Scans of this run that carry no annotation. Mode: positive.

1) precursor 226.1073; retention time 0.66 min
126.0542 100
226.1071 51
121.0274 38
127.0381 32
165.0529 30
120.0798 14
84.0802 11
208.0965 9
70.0648 8
136.0741 7
164.0705 6
134.0578 6
138.0540 6
101.0590 6
149.0687 5
82.0642 5
108.0431 5
139.0599 4
128.0465 4
166.0526 4
125.0476 4
121.0806 4
110.0612 4
209.0963 3
161.1086 3
129.1008 3
180.1041 3
152.0747 3
140.0679 3
170.0584 3
165.1072 3
138.0908 3
153.0698 3
125.0681 3
162.0538 2
190.0849 2

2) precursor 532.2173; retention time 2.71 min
473.1447 100
474.1479 29
275.0908 10
532.2170 9
475.1514 6
342.1086 5
297.1123 4
325.1066 4
201.1220 4
215.1386 4
231.0641 4
86.0959 4
265.0865 4
173.1282 3
293.0808 3
136.0748 3
120.0797 3
276.0958 2
229.1536 2
357.1337 2
143.0341 2

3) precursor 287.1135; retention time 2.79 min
172.0861 100
243.0870 88
287.1135 64
173.1061 60
216.0759 34
198.0652 34
244.1054 24
200.0809 17
216.1124 15
198.1014 12
145.0750 10
158.0826 7
174.1088 7
190.0974 6
189.1014 6
157.0742 5
170.0704 5
199.0687 4
269.1030 4
217.0788 4
146.0948 3
245.1102 3
199.0987 3
270.0874 3
147.0911 3
130.0644 2
201.0955 2
171.0896 2

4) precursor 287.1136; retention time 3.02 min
172.0863 100
243.0868 94
287.1140 64
173.1057 58
216.0764 44
198.0651 31
244.1037 22
200.0809 17
159.1144 15
120.0787 13
119.0854 13
189.1050 12
214.0959 12
216.1116 10
84.0798 10
198.0995 10
110.0693 9
174.1074 9
190.0968 9
159.0925 8
145.0733 8
270.0855 8
180.1021 6
217.0791 6
129.1003 6
171.0904 6
170.0685 6
121.0967 6
201.1018 5
163.1101 5
158.0805 5
156.0693 5
135.0794 5
197.0804 5
187.1228 4
184.0843 4

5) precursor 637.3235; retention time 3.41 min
344.1726 100
637.3232 44
343.1652 43
345.1758 24
469.2570 20
512.2393 14
470.2610 7
513.2430 5
468.2485 3
346.1777 3

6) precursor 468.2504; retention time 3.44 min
344.1723 100
345.1759 25
343.1651 19
285.1588 16
156.0753 13
468.2505 10
110.0696 8
180.1009 7
120.0788 4
271.1446 4
286.1617 3
346.1767 3
166.0854 3
347.1715 2
466.2898 2

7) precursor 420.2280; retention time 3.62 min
295.1439 100
296.1483 16
294.1355 14
126.0893 8
180.0994 7
188.0696 7
107.0481 5
130.0639 5
189.0713 5
236.1269 4
301.1544 4
420.2286 4
235.1199 3
83.0846 3
297.1553 3
136.0731 3
166.0843 2
178.0869 2
156.0753 2
125.0835 2
146.0582 2

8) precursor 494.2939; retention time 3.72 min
414.3366 100
396.3256 56
415.3401 34
397.3289 19
494.2945 16
180.1012 4
416.3414 4
184.0725 4
398.3327 2
474.3592 2

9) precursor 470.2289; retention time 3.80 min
345.1445 100
180.1008 32
346.1474 27
347.1596 21
287.1409 12
412.2237 7
348.1644 4
303.1701 4
347.1069 4
327.1328 3
329.1496 3
330.1340 3
166.0872 3
284.1301 3
269.1264 3
157.0602 3
124.0739 3
181.1039 2
126.0899 2
162.0914 2

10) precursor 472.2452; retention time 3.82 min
345.1445 100
180.1008 68
347.1600 39
472.2438 29
346.1487 25
287.1386 22
412.2251 13
303.1706 13
348.1607 10
269.1281 10
330.1379 8
329.1509 8
181.1038 7
126.0914 6
288.1421 6
157.0586 5
347.1107 5
413.2274 4
168.1032 4
83.0850 4
302.1383 4
331.1343 4
166.0864 3
124.0779 3
301.1573 3
162.0884 3
206.0807 3
286.1274 3
284.1278 3
469.2849 3
285.1241 3
327.1366 3
168.0668 3
328.1512 2
270.1227 2
349.1635 2

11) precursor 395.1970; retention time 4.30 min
289.1544 100
229.1328 46
107.0477 35
290.1577 15
230.1349 11
271.1440 7
152.0688 6
272.1260 5
273.1239 5
393.2579 4
98.0947 4
395.1971 3
243.1500 3
359.2724 3
174.0909 3
254.1137 3
288.1477 3
180.1004 3
393.1821 3
217.1332 3
166.0837 3
261.1637 2
145.1004 2
93.0702 2
214.1052 2
133.1021 2
107.0843 2

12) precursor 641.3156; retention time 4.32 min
516.2333 100
301.1538 75
180.1007 50
429.1651 47
431.1811 44
517.2363 35
303.1700 20
430.1691 13
302.1570 12
329.1475 11
432.1848 10
413.1707 10
303.1358 9
347.1571 8
518.2391 8
224.0920 8
328.1432 7
166.0865 6
305.1859 6
206.0836 6
498.2216 6
433.1980 5
641.3082 5
223.1063 5
181.1056 5
289.1586 5
304.1755 5
168.0987 5
401.1736 5
330.1493 4
400.2209 4
385.1768 4
209.1281 4
639.2955 4
288.1470 4
371.1683 4

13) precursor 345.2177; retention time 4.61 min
180.1014 100
240.2308 69
285.1973 48
284.1976 27
146.0585 23
345.2181 20
219.0751 15
181.1046 13
147.0550 13
206.0692 11
184.0773 11
185.0673 9
286.2087 9
305.0919 9
170.0586 8
287.2017 8
138.0891 8
168.1033 8
172.0380 8
183.1765 8
216.0647 8
201.1048 8
202.0842 7
241.2338 7
329.0890 7
198.0883 6
109.0995 6
149.0700 6
124.0757 6
163.0718 6
161.0729 6
135.1140 6
162.0533 5
218.0825 5
160.0653 5
330.0969 5

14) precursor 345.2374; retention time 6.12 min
343.2220 100
345.2379 45
123.1179 2
83.0829 2

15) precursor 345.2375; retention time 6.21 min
345.2370 100
343.2224 21
121.1004 3
105.0313 3
112.0824 2

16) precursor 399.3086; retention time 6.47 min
399.3091 100
343.2199 8
95.0836 7
209.0763 7
397.3105 6
287.1264 6
381.3066 6
148.1214 6
311.2908 6
379.3096 6

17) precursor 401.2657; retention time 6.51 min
401.2659 100
399.3054 24
311.2953 9
341.2479 4
345.2348 3
120.0790 3
121.0839 2
346.2446 2

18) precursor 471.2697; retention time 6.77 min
403.2816 100
404.2852 31
401.2662 18
188.0679 15
469.3283 10
146.0575 9
405.2921 6
337.2727 6
90.9751 5
159.0909 4
469.2565 4
185.1286 3
282.1407 3
323.2262 3

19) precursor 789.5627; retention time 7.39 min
789.5635 100
415.2818 3
397.2698 3
787.5513 1
398.2746 1
226.9511 1
416.2785 1
200.9531 1
310.9276 1

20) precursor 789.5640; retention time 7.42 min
789.5635 100
415.2788 3
378.9161 3
310.9288 2
787.5472 2
226.9516 2
397.2729 2
416.2856 2
187.0332 1
242.9380 1
174.9537 1
158.9644 1
216.9216 1
786.5245 1
336.9293 1

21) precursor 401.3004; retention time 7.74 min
401.2995 100
399.3044 24
398.3389 4

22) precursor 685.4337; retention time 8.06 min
685.4338 100
226.9526 1
321.2383 1
216.9213 1
415.3131 1
683.6036 1
174.9522 1

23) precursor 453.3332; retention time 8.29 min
187.0353 100
453.3334 15
205.0463 6
184.8887 6
188.0393 5
451.2667 5
104.9915 5
216.9248 3
451.2318 3
161.0185 3

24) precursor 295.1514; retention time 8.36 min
90.9757 100
158.9620 24
237.1092 24
179.0668 18
235.0936 12
254.1369 8
184.8902 7
123.0415 6
195.0964 6
213.1112 5

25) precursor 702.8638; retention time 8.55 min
226.9501 100
158.9627 20
362.9249 16
430.9108 6
90.9755 6
227.9544 4
200.9491 3
294.9408 2
228.9543 2

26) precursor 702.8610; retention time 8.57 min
226.9505 100
158.9626 21
362.9257 14
90.9758 8
294.9386 7
227.9541 4
430.9109 4

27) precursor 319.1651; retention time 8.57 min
319.1669 100
184.8896 16
213.1107 13
278.1399 8
237.1121 8
185.8864 3
214.1131 3

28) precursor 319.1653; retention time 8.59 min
319.1667 100
213.1136 15
184.8876 10
237.1122 8
278.1401 7
238.1058 6
212.1030 5

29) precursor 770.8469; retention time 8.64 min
226.9504 100
362.9262 18
158.9621 14
430.9127 13
294.9379 7
90.9768 3
227.9532 3
498.9002 3

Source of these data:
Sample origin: Homo sapiens
Instrument: maXis
Study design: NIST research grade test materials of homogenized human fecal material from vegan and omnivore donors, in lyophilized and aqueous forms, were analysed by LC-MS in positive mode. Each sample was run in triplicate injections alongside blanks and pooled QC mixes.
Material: homogenized human fecal material
Method: positive polarity, maXis Q-TOF
Project: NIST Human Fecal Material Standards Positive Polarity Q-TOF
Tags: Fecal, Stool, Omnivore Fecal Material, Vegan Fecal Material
